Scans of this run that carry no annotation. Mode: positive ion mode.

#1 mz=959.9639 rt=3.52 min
959.9633 (100), 957.9868 (45), 302.1068 (31), 764.0693 (25), 689.2606 (24), 483.1883 (23), 208.9835 (23), 745.2785 (23), 422.1710 (22), 433.8795 (22), 801.9304 (21), 153.0656 (21), 265.0008 (21), 625.0608 (20), 498.0173 (20), 811.2456 (20), 825.9763 (20), 677.8268 (19)

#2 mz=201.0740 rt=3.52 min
201.0733 (100), 159.9439 (37), 156.1678 (35), 157.1431 (31), 156.0485 (30), 183.1446 (22), 119.0818 (22), 143.9985 (22), 182.9644 (22), 100.0759 (19), 184.1467 (18), 94.0291 (13)

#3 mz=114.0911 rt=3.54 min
114.0906 (100), 100.0261 (62), 97.0661 (58)

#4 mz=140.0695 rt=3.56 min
140.0683 (100), 80.9463 (53), 123.0583 (40), 95.9706 (36), 82.0285 (34), 112.0729 (32), 96.0797 (24), 137.1196 (4)

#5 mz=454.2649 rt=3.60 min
454.2636 (100), 111.0434 (30), 437.2373 (27), 156.0983 (24), 217.1016 (23), 248.0711 (20), 452.2392 (19), 173.0810 (19), 349.1874 (19), 416.2776 (18), 155.0718 (18), 307.1794 (17), 359.2550 (16), 452.2899 (16), 341.0190 (14), 251.1489 (14), 261.1322 (14), 197.1161 (14)

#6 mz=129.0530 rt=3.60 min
121.9977 (100), 129.0493 (92), 102.0865 (75), 102.0303 (68)

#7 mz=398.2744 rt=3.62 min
398.2733 (100), 276.9076 (50), 203.1339 (46), 376.9850 (44), 222.8804 (40), 181.0559 (40), 197.0826 (38), 314.1306 (38), 365.1948 (38), 133.0900 (36), 131.1068 (36), 145.0620 (35), 323.1291 (35), 225.1028 (34), 269.1624 (34), 337.0986 (33), 383.1741 (32), 195.1589 (31)

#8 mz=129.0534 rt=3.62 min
116.9310 (100), 87.0413 (87), 111.0461 (79), 100.0719 (76), 110.0742 (67), 75.0294 (58)

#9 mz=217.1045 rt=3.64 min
217.1038 (100), 199.0997 (49), 157.9389 (35), 176.9326 (35), 172.1320 (33), 133.9662 (33), 198.0017 (31), 176.9775 (31), 159.9690 (28), 194.9894 (28), 151.9780 (25), 197.0518 (19), 119.0384 (16), 174.2012 (14), 173.0774 (10)

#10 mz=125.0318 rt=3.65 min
90.0208 (100), 101.9559 (97), 102.9479 (97), 125.0326 (93), 84.9581 (83), 88.9489 (83), 108.0872 (74)

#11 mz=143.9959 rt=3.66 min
84.9581 (100), 127.0394 (80), 122.0217 (70), 86.0592 (67), 99.0424 (67), 143.9953 (61)

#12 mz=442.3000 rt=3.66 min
442.2993 (100), 425.2744 (25), 217.1413 (20), 193.0831 (18), 325.0040 (18), 329.1131 (17), 147.1089 (17), 209.1127 (17), 228.0650 (17), 114.9020 (16), 200.8961 (16), 221.1413 (16), 173.1169 (16), 259.1374 (16), 103.0778 (15), 424.9159 (15), 129.0865 (15), 327.0751 (15)

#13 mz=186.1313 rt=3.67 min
186.1308 (100), 163.1150 (46), 181.1484 (46), 75.0310 (43), 164.1189 (43), 162.0044 (42), 144.9542 (41), 86.0611 (38), 161.1024 (38), 141.0910 (34), 128.0923 (32), 167.0992 (31), 181.1178 (31), 159.0075 (29), 169.0811 (29), 146.1028 (28), 183.1283 (28), 143.9960 (27)

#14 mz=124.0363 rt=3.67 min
124.0347 (100), 106.0385 (56), 107.0789 (42)

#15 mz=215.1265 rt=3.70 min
181.1196 (100), 99.0424 (82), 141.0911 (82), 97.0641 (80), 191.0155 (76), 193.9665 (75), 204.7719 (71), 95.0884 (68), 123.0778 (67), 190.9963 (63), 153.0927 (57), 157.0807 (56), 198.1192 (51), 115.0768 (50), 215.1229 (50), 170.1271 (48)

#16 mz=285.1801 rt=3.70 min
129.0639 (100), 130.0527 (72), 285.1776 (52), 194.1631 (45), 185.1515 (44), 198.0017 (43), 147.0969 (42), 131.0521 (41), 167.0170 (37), 147.0752 (37), 135.1133 (35), 269.1686 (33), 262.0930 (32), 139.1029 (30), 245.2019 (30), 173.1167 (29), 268.2564 (29), 132.1056 (28)

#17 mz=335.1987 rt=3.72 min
162.0220 (100), 116.0179 (50), 335.1978 (40), 318.1787 (32), 193.1369 (26), 175.0313 (25), 317.3094 (23), 85.0626 (22), 167.0324 (22), 280.1021 (22), 320.1770 (20), 115.0768 (20), 162.0500 (20), 163.0207 (19), 243.0991 (19), 153.1025 (19), 224.1225 (18), 144.0110 (18)

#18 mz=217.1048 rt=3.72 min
217.1074 (100), 146.9933 (32), 160.1099 (32), 157.1181 (27), 182.0217 (25), 128.0609 (25), 157.0508 (23), 105.0297 (22), 198.0912 (19), 200.1248 (11), 157.8540 (9)

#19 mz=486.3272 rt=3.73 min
486.3266 (100), 261.1696 (20), 469.3046 (18), 129.0903 (17), 387.0049 (17), 92.9642 (16), 206.8939 (16), 147.1024 (16), 192.1437 (15), 341.2061 (15), 476.9123 (15), 483.2627 (15), 83.0451 (14), 336.0192 (14), 294.0486 (14), 191.1331 (14), 317.2175 (13), 157.0908 (13)

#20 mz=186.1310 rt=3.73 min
163.1140 (100), 181.1260 (40), 186.1287 (32), 144.0033 (31), 180.0159 (28), 103.0569 (27), 168.1391 (27), 159.0001 (25), 109.0650 (24), 125.0331 (22), 162.0349 (22), 151.1118 (22), 145.1027 (20), 182.1184 (20), 169.1019 (16), 164.1178 (14), 116.0000 (10), 163.1858 (6)

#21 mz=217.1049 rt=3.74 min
217.1024 (100), 191.1475 (53), 158.1490 (52), 124.0105 (47), 97.0642 (37), 181.1138 (32), 136.0880 (29), 151.9805 (29), 187.1206 (29), 177.9787 (26), 90.9739 (25), 148.0848 (18)

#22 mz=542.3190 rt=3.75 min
542.3196 (100), 261.1321 (53), 498.4921 (52), 217.1056 (35), 126.0332 (29), 507.4969 (28), 341.1547 (25), 499.5060 (25), 310.1165 (25), 509.9998 (25), 327.9891 (24), 137.0567 (24), 507.9996 (24), 350.9727 (24), 173.0784 (23), 397.9250 (22), 155.0717 (21), 125.0309 (21)

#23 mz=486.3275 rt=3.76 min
486.3284 (100), 129.0899 (11), 103.0786 (8), 148.1017 (8), 147.1030 (8), 183.1042 (7), 133.0841 (7), 177.1125 (7), 117.0880 (7), 104.0785 (7), 281.1378 (6), 393.1649 (6), 210.1432 (6), 253.0963 (6), 202.0248 (6), 191.1227 (6), 196.1293 (6), 351.1328 (5)

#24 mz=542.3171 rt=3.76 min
542.3163 (100), 507.4953 (55), 217.1055 (45), 436.2761 (40), 175.1313 (36), 443.4763 (33), 299.9339 (33), 520.0190 (33), 395.8853 (32), 259.0128 (31), 129.0572 (30), 174.0884 (30), 408.8884 (30), 498.4951 (30), 501.1364 (30), 170.9682 (29), 344.7735 (29), 452.3151 (29)

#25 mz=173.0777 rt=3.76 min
173.0762 (100), 115.9571 (25), 132.1033 (22), 132.0005 (20), 150.0110 (19), 130.0584 (18), 113.9409 (16), 116.0556 (16), 135.1180 (16), 95.0012 (12)

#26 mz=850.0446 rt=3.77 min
807.9972 (100), 850.0413 (84), 431.9479 (66), 563.9590 (49), 809.0103 (47), 176.0005 (46), 557.3057 (42), 655.9638 (40), 237.9476 (39), 111.0901 (37), 161.0268 (37), 230.9290 (37), 389.0018 (37), 218.0545 (36), 299.9236 (36), 548.0154 (36), 441.9830 (36), 543.9628 (36)

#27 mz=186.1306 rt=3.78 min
163.1151 (100), 181.1293 (76), 169.1251 (28), 169.0992 (25), 161.0999 (23), 130.0346 (23), 167.1056 (22), 162.0071 (22), 165.1162 (21), 180.0185 (20), 128.0901 (20), 125.0353 (20), 114.0916 (19), 157.9639 (19), 181.0602 (19), 164.1169 (18), 93.0351 (18), 127.1044 (16)

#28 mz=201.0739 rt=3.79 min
201.0736 (100), 178.9665 (34), 177.0119 (33), 183.1526 (33), 156.1354 (30), 159.9715 (30), 177.9786 (28), 176.9722 (28), 162.0045 (25), 159.0025 (25), 175.0760 (25), 88.0774 (21), 182.0861 (21)

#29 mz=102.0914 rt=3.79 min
97.0257 (100), 102.0900 (96), 88.0220 (95), 79.0173 (73)

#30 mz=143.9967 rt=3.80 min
122.0181 (100), 129.0639 (55), 97.9949 (54), 143.9999 (47), 97.0680 (46), 116.9976 (45), 83.0288 (40), 121.9690 (40), 84.9600 (37), 115.9977 (33), 98.0577 (29)

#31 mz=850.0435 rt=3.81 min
807.9927 (100), 850.0442 (53), 675.9802 (40), 543.9749 (28), 796.3221 (26), 431.1716 (25), 154.9949 (24), 296.8127 (24), 236.9582 (24), 248.9202 (23), 600.1027 (23), 322.1864 (21), 431.9727 (21), 489.1933 (21), 258.9552 (21), 655.9709 (21), 800.9006 (21), 784.1457 (20)

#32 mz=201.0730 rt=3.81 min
177.9773 (100), 201.0741 (68), 115.9764 (60), 182.9617 (55), 107.0543 (49), 97.9900 (47), 182.1157 (40), 160.9688 (36), 176.9723 (34), 143.9770 (30), 186.0751 (29), 154.1620 (29)

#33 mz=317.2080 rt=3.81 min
130.0474 (100), 301.2263 (88), 129.0685 (75), 255.0513 (75), 205.0110 (73), 158.9675 (71), 199.1222 (71), 249.1367 (66), 315.1792 (63), 315.1214 (62), 185.1137 (61), 282.1687 (58), 179.0730 (57), 258.0826 (57), 276.1241 (56), 175.0813 (54), 226.9797 (54), 131.0840 (49)

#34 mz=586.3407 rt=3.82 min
586.3458 (100), 388.0065 (51), 301.1367 (40), 409.2221 (40), 217.1104 (39), 111.0461 (39), 441.2478 (39), 147.0415 (36), 181.0897 (36), 287.1526 (36), 297.1347 (36), 387.3020 (36), 267.1506 (35), 569.3319 (35), 275.1571 (34), 401.8683 (34), 467.2633 (34), 173.0827 (34)

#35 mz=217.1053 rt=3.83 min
217.1015 (100), 158.1540 (18), 131.0112 (16), 175.9610 (14), 135.0349 (13), 149.0175 (13), 128.1307 (12), 201.1330 (12), 173.1926 (11), 203.1481 (11), 157.0484 (9)

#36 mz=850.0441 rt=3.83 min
807.9922 (100), 850.0475 (40), 523.9567 (30), 809.0054 (27), 320.9198 (22), 677.9563 (22), 478.0981 (21), 645.1844 (21), 205.8772 (21), 469.1732 (20), 807.9200 (19), 227.9246 (19), 245.9341 (19), 675.9756 (19), 226.9168 (18), 393.1846 (18), 656.9673 (18), 162.0602 (18)

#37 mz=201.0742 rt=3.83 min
201.0760 (100), 131.9754 (49), 161.9995 (36), 155.1410 (35), 159.9666 (35), 184.1494 (30), 182.0889 (29), 157.0160 (22)

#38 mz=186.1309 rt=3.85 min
163.1127 (100), 127.0932 (93), 145.1081 (73), 186.1339 (63), 143.9579 (43), 125.9885 (41), 136.0810 (38), 84.9636 (38), 163.1527 (36), 182.1291 (36), 181.9413 (35), 181.1180 (34), 109.0608 (33), 143.9949 (31), 181.9601 (31), 99.0642 (30), 161.9665 (30), 162.0070 (29)

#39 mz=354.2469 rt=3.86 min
103.0770 (100), 307.0086 (99), 115.1110 (97), 174.1552 (91), 177.0437 (89), 272.9095 (89), 184.0794 (86), 191.1254 (86), 162.0273 (80), 114.0895 (79), 253.1817 (79), 294.1473 (79), 352.1802 (79), 119.0796 (77), 139.1451 (74), 195.1255 (70), 293.1442 (70), 335.1778 (69)

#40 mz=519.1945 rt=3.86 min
519.1938 (100), 498.5203 (23), 217.1103 (23), 177.1098 (21), 175.0760 (19), 283.1780 (17), 507.4975 (16), 164.9196 (15), 334.1668 (15), 438.2463 (15), 499.0025 (15), 192.0747 (15), 258.9615 (14), 475.2335 (14), 128.0587 (13), 133.0853 (13), 408.9888 (13), 121.1034 (13)

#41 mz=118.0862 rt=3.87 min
118.0861 (100), 100.9927 (13)

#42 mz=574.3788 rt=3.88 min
574.3777 (100), 175.0708 (24), 103.0753 (22), 197.0937 (22), 148.1089 (22), 396.3640 (21), 138.0032 (21), 237.1479 (21), 494.1785 (20), 513.1890 (20), 266.0308 (20), 269.9685 (20), 506.2178 (20), 265.1561 (19), 217.1396 (19), 447.0921 (18), 397.1322 (18), 513.8317 (18)

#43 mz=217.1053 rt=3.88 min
217.1030 (100), 206.0826 (61), 190.1346 (58), 116.0085 (56), 155.0816 (55), 199.1503 (51), 199.1727 (51), 131.9982 (50), 124.0304 (49), 150.0652 (49), 158.1514 (47), 198.2172 (45), 95.9783 (41), 118.0860 (41), 183.1069 (39), 149.0102 (36), 201.0794 (27)

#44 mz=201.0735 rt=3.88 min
177.9813 (100), 140.0726 (53), 169.9379 (52), 115.9849 (49), 201.0733 (48), 169.0786 (43), 135.9256 (41), 158.0864 (31), 171.1450 (25), 171.9860 (14)

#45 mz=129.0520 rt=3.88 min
113.0578 (100), 129.0481 (100), 97.9888 (57), 96.0231 (46)

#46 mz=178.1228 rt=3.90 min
178.1244 (100), 119.0528 (38), 157.9941 (36), 95.0342 (33), 161.0925 (30), 150.0094 (24), 91.0517 (18)

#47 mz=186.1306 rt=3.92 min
163.1140 (100), 186.1303 (42), 181.1254 (25), 163.1528 (13), 127.0928 (13), 84.9606 (12), 163.9408 (12), 155.8872 (11), 134.9610 (10), 162.0074 (10), 169.0502 (10), 128.0947 (9), 140.0730 (9), 128.9466 (9), 162.0982 (8), 142.1581 (8), 167.0736 (8), 179.9892 (8)

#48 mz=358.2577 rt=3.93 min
358.2615 (100), 151.1467 (80), 183.1312 (39), 136.9241 (38), 237.0990 (38), 95.0458 (35), 179.1451 (35), 104.1089 (35), 184.0704 (35), 318.9724 (32), 109.0982 (32), 299.1736 (30), 300.9780 (29), 238.9339 (26), 182.8085 (26), 255.9315 (26), 338.2018 (25), 343.1108 (25)

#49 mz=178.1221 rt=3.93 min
178.1201 (100), 119.0840 (37), 119.0471 (35), 149.0831 (30), 151.0947 (30), 149.0079 (23), 101.0587 (22), 105.0705 (20)

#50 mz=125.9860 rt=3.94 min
125.9863 (100), 106.9885 (86)

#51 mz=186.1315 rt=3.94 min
163.1147 (100), 186.1319 (84), 127.0894 (23), 182.1237 (19), 164.1161 (18), 181.1270 (15), 180.0212 (15), 89.0371 (14), 84.9600 (14), 170.0027 (14), 97.0465 (14), 128.0992 (14), 97.9927 (13), 143.9961 (13), 163.9637 (13), 163.9382 (13), 169.1277 (12), 171.1242 (12)

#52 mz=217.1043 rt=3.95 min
217.1059 (100), 97.0641 (50), 195.1283 (46), 120.0796 (45), 149.0102 (38), 185.1570 (36), 129.0301 (35), 158.0614 (35), 182.1291 (31), 155.0741 (29), 177.0675 (29)

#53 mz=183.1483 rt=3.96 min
159.9697 (100), 169.0579 (51), 156.1399 (46), 98.0656 (45), 161.1015 (40), 102.9539 (40), 117.9608 (39), 141.9527 (35), 177.9839 (35), 130.9816 (32), 158.9850 (31), 124.0835 (26), 167.0916 (24), 125.0375 (24), 155.9740 (24), 165.1290 (21)

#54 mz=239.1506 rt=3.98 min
175.0997 (100), 109.1003 (80), 97.1053 (78), 138.0966 (73), 151.1485 (72), 195.1210 (70), 116.0042 (67), 196.1237 (67), 196.0402 (63), 116.0792 (53), 223.1174 (52), 118.0126 (37), 159.0051 (20)

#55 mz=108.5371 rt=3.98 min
87.0024 (100)

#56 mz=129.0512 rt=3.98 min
129.0521 (100), 112.0350 (27), 108.0418 (21), 74.9967 (10)

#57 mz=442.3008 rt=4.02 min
442.3010 (100), 103.0758 (46), 133.0883 (21), 118.0862 (20), 80.9857 (19), 249.1777 (19), 147.1021 (18), 323.2223 (18), 140.9968 (17), 254.0272 (17), 315.2523 (16), 164.0759 (16), 235.1534 (16), 237.0380 (16), 409.2145 (16), 283.2051 (15), 305.9545 (14), 385.2123 (14)

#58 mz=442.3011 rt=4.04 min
442.2988 (100), 104.0785 (58), 103.0735 (40), 440.2838 (30), 331.2047 (25), 287.1628 (24), 86.0943 (24), 173.1089 (24), 427.1729 (23), 159.1380 (22), 428.2048 (22), 245.0371 (22), 323.2185 (22), 305.2419 (21), 364.2457 (21), 389.2293 (21), 121.0969 (21), 423.2706 (21)

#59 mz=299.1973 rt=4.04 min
129.0640 (100), 128.9872 (99), 99.0820 (97), 124.9554 (90), 102.0563 (87), 247.1639 (83), 101.0687 (79), 257.2371 (79), 182.1479 (76), 284.1859 (75), 164.9223 (74), 193.0762 (74), 170.1583 (72), 282.1866 (72), 130.0502 (71), 280.9180 (69), 277.0366 (68), 257.2729 (56)

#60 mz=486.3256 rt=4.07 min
486.3272 (100), 103.0748 (58), 89.0558 (37), 133.0844 (27), 155.1039 (25), 235.1668 (24), 129.0527 (23), 177.1096 (23), 181.0817 (21), 351.2222 (21), 144.0677 (20), 337.2483 (20), 162.0602 (19), 175.1313 (19), 233.9628 (19), 104.0744 (18), 147.1052 (18), 263.1434 (17)

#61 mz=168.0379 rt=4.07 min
151.0988 (100), 125.9859 (56), 125.0798 (32), 139.1194 (31), 84.9580 (31), 121.0794 (30), 153.0903 (29), 143.9961 (28), 150.0653 (26), 122.0679 (26), 139.1452 (23), 144.9591 (22), 125.1109 (17), 127.0058 (16)

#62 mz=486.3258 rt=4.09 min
486.3278 (100), 147.1026 (32), 103.0753 (27), 213.9672 (23), 302.1206 (23), 133.0831 (22), 117.0901 (20), 409.1980 (19), 471.2681 (18), 472.3173 (18), 152.1178 (17), 172.9598 (16), 424.2567 (16), 295.1642 (16), 334.2323 (16), 395.2646 (16), 234.1878 (16), 247.1232 (16)

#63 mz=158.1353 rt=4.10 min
158.1357 (100), 112.1297 (27), 97.0994 (26), 128.1093 (24), 135.0372 (21), 125.0020 (20), 111.9655 (19), 154.1127 (19), 134.9840 (7)

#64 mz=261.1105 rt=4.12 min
143.1101 (100), 149.1292 (83), 147.1342 (77), 234.1635 (73), 202.9725 (65), 138.0966 (62), 102.0885 (54), 243.1581 (54), 112.0834 (49), 185.0786 (48), 102.1025 (33)

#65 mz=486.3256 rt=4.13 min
486.3298 (100), 325.1493 (82), 326.1609 (54), 271.2046 (47), 465.1645 (44), 103.0726 (42), 355.1111 (38), 334.1343 (35), 283.1112 (34), 439.1417 (34), 254.0302 (33), 338.2530 (33), 443.1383 (33), 468.7427 (31), 409.3831 (30), 437.2317 (29), 355.0062 (26), 424.2445 (25)

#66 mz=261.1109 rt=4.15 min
261.1138 (100), 203.0689 (53), 99.0406 (50), 225.1925 (48), 123.0627 (44), 243.1862 (40), 243.1149 (35), 148.1405 (33), 116.0129 (30), 259.1602 (24), 197.9964 (10), 158.9626 (10)

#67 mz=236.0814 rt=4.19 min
214.0855 (100), 155.0685 (59), 161.0117 (46), 180.1120 (46), 181.0576 (43), 109.0982 (41), 111.0440 (41), 217.1104 (41), 185.0164 (40), 163.0252 (37), 231.0922 (35), 223.0793 (34), 145.0860 (33), 145.0213 (22), 101.0547 (20)

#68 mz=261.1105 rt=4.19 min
261.1138 (100), 178.9959 (30), 211.0896 (29), 164.9248 (28), 95.8829 (20), 214.0487 (19), 85.0627 (16), 221.0472 (13)

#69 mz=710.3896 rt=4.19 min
278.1917 (100), 279.1974 (25), 233.1267 (14), 191.0953 (12), 125.0331 (11), 280.1978 (11), 450.1321 (10), 234.1373 (9), 137.0637 (9), 194.0885 (8), 189.0836 (8), 291.0565 (8), 277.2352 (8), 179.0836 (8), 259.0800 (8), 353.1024 (8), 149.0588 (8), 205.0964 (8)

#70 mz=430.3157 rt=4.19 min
155.0700 (100), 430.3141 (23), 173.0798 (20), 217.1083 (16), 227.1290 (16), 111.0432 (15), 389.1810 (15), 261.1330 (6), 389.2510 (5), 89.0183 (5), 279.1914 (5), 324.9039 (5), 135.1204 (5), 127.0731 (5), 148.9375 (5), 216.2443 (4), 359.2249 (4), 82.0500 (4)

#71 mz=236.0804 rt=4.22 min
236.0788 (100), 214.0806 (23), 185.0110 (22), 203.0631 (22), 156.0759 (20), 155.0698 (20), 222.0650 (20), 211.0628 (19), 163.0255 (19), 181.0382 (18), 159.0276 (16), 194.9799 (15), 167.9174 (14)

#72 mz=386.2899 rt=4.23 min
386.2881 (100), 175.0313 (10), 189.1651 (10), 321.8974 (10), 85.0241 (10), 232.9362 (9), 107.0852 (9), 133.8248 (9), 123.0759 (9), 211.1155 (9), 367.1157 (9), 284.2562 (8), 111.0838 (8), 149.1316 (8), 309.2034 (8), 167.0453 (8), 168.0334 (8), 273.0738 (7)

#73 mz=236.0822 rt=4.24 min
236.0826 (100), 174.0596 (61), 159.0276 (59), 132.8859 (56), 135.0464 (53), 168.0463 (48), 100.9947 (45), 196.0876 (44), 225.0372 (44), 179.1049 (40), 177.0014 (35), 221.1358 (35), 155.0618 (32)

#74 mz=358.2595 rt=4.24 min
358.2587 (100), 232.9332 (36), 95.0884 (36), 182.9536 (34), 179.0677 (33), 163.0690 (33), 139.1147 (30), 125.0954 (29), 317.1750 (29), 312.2309 (28), 163.1426 (28), 290.1313 (28), 256.2269 (26), 257.2339 (25), 198.8615 (24), 120.0774 (24), 213.0319 (24), 227.0636 (23)

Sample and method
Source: Homo sapiens
Mass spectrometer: maXis
Clinical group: healthy
Treatment: common beauty products applied
Material: skin swab, Armpit
Time: week 5
Method: C18 positive ESI, maXis Q-TOF
Study: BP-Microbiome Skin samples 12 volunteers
